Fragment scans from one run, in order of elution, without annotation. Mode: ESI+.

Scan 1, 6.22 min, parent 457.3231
114.105 16
119.088 7
122.099 5
147.094 6
176.121 7
181.148 25
189.167 20
215.183 19
225.138 19
336.272 19
337.276 6
378.295 14
379.296 5
395.322 64
396.325 21
413.333 14
415.349 7
457.323 100

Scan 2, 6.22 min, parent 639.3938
331.192 100
332.195 21
335.224 15

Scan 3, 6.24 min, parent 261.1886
103.057 33
115.057 6
117.072 35
122.039 9
131.052 100
131.087 18
132.055 7
133.067 6
137.062 91
145.067 72
146.071 6
151.078 14
159.083 23
163.078 95
164.081 6
176.086 6
177.093 53
191.110 12

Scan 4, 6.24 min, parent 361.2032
98.977 5
116.987 4
122.039 4
131.051 7
137.062 48
138.067 9
145.032 5
163.078 11
177.056 13
177.093 4
203.071 4
237.047 6
253.041 4
279.055 4
301.179 12
317.147 4
359.220 7
361.203 100

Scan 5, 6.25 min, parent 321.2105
103.057 6
122.039 6
131.052 26
137.062 100
138.065 8
145.067 8
163.078 28
177.093 7

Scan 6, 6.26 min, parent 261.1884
103.057 43
115.057 8
117.072 38
122.039 9
131.051 100
131.088 15
132.055 9
137.062 78
138.066 6
145.067 70
146.071 7
151.077 11
159.083 15
163.078 91
164.082 7
177.094 43
191.109 8
261.188 6

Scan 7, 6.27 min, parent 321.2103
103.057 8
122.039 5
131.051 22
137.062 100
138.066 8
145.068 7
163.078 21
177.094 8

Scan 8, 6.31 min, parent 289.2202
103.057 24
117.072 32
122.039 8
131.051 73
131.088 16
137.062 100
138.065 7
145.030 21
145.067 77
151.078 14
159.083 25
160.090 13
163.078 87
176.085 16
177.058 20
177.094 74
178.098 8
191.109 34

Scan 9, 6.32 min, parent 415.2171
107.088 10
109.103 5
119.088 100
120.092 10
133.069 5
135.082 15
137.062 24
163.078 7
178.053 6
194.120 9
195.080 5
196.063 17
215.183 12
216.186 14
284.241 4
368.301 5
397.254 6
412.273 10

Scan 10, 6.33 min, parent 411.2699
107.088 8
109.103 20
119.088 19
130.052 8
131.053 7
133.104 7
137.062 42
145.103 10
159.120 18
163.077 17
194.122 8
215.183 100
216.185 16
233.156 7
273.125 11
287.143 25
409.260 37
411.270 54

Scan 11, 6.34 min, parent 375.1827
131.051 14
137.062 100
138.065 10
145.067 5
159.045 7
163.078 34
177.059 8
177.094 10
233.157 12
255.138 6
315.160 11
375.182 49

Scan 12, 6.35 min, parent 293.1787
103.057 7
122.039 8
131.052 26
137.062 100
138.065 8
145.067 7
163.078 19
177.094 4

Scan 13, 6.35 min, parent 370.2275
131.052 14
137.062 100
138.065 8
145.067 6
163.078 40
177.094 10
233.157 12

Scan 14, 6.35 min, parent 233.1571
103.056 53
105.073 16
107.051 37
115.056 16
117.072 47
122.039 13
131.051 100
131.088 20
132.057 11
133.067 63
137.062 76
145.067 67
147.084 33
151.078 15
159.081 25
163.078 60
176.086 11
177.093 29

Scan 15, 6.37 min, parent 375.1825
103.057 4
131.050 10
135.119 4
137.062 100
138.065 12
145.031 5
145.068 4
153.057 5
163.078 31
177.059 14
177.094 7
233.155 10
315.159 6
375.183 31

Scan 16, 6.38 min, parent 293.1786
103.056 4
117.035 6
122.039 5
131.052 14
137.062 100
138.065 7
145.031 21
145.067 6
149.062 5
160.091 6
163.078 9
176.085 7
177.058 18
177.094 4
191.110 10

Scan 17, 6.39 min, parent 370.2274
131.051 10
137.063 100
138.066 13
145.067 6
153.057 15
163.078 28
177.058 12
177.094 7
179.072 10
233.156 7

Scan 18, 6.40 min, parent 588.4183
137.062 2
215.182 2
338.223 5
339.226 1
364.240 4
368.300 6
369.305 2
396.296 1
535.371 2
540.397 6
541.397 2
552.398 5
553.397 2
556.389 1
570.408 27
571.410 12
572.413 2
588.418 100

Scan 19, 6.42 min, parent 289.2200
103.057 24
117.072 24
122.040 6
131.051 71
131.088 9
132.054 6
137.062 88
145.031 15
145.067 60
151.078 8
159.083 12
163.078 100
164.082 8
176.086 9
177.058 15
177.094 54
191.109 14
289.221 10

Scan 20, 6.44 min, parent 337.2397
103.056 5
107.088 5
131.051 19
135.120 11
137.062 100
138.067 6
145.067 7
153.130 11
163.078 26
177.094 10

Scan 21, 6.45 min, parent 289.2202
103.057 24
117.036 10
117.073 24
122.039 9
131.051 89
131.088 10
133.066 8
137.062 100
145.030 26
145.067 61
151.078 11
159.083 14
163.078 93
176.086 10
177.058 27
177.094 62
191.109 14
289.220 11

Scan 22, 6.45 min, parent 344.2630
124.078 100
125.082 8
138.094 10
150.094 9
152.073 6
164.110 7
176.110 4
178.125 4
188.110 6
202.126 6
206.121 5
316.268 18
326.251 14
344.263 45

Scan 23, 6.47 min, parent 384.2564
137.063 5
148.077 3
154.089 2
159.120 2
166.088 9
182.084 2
194.085 2
211.137 2
246.150 1
297.173 5
298.174 2
310.185 4
311.188 17
312.192 9
358.276 2
368.262 2
382.280 2
384.256 100

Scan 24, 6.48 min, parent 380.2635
210.131 6
296.169 22
310.184 100
311.189 30
380.264 12

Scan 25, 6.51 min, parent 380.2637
210.130 5
296.169 21
297.173 4
310.185 100
311.188 27
380.265 11

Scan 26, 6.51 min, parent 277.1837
103.056 17
107.051 14
115.057 9
117.072 37
118.076 6
122.038 8
131.051 38
137.062 100
138.066 7
143.053 9
144.060 5
145.067 88
146.070 7
162.071 32
163.076 13
175.078 9
177.094 68

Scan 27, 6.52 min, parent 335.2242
131.052 28
137.062 100
138.067 6
163.077 13

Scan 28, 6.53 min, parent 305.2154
103.057 25
131.051 100
132.056 8
137.063 11
145.067 10
163.078 14
177.095 6

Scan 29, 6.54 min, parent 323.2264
103.056 18
127.115 6
131.052 100
132.054 7
137.062 75
138.066 5
163.078 24

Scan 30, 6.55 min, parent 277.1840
115.056 7
117.072 50
122.039 7
131.052 6
137.062 31
143.052 9
145.067 100
146.073 12
147.043 5
153.057 7
161.062 6
162.070 36
163.076 8
175.078 8
177.093 81
178.096 8
179.072 7
189.094 5

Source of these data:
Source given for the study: food metagenome
Mass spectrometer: maXis
Preparation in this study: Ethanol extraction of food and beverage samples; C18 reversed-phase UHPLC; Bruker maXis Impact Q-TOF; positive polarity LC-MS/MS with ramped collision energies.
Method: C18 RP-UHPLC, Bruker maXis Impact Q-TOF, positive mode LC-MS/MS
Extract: ethanol
Material: food and beverage
Project: Global Foodomics dataset 3500
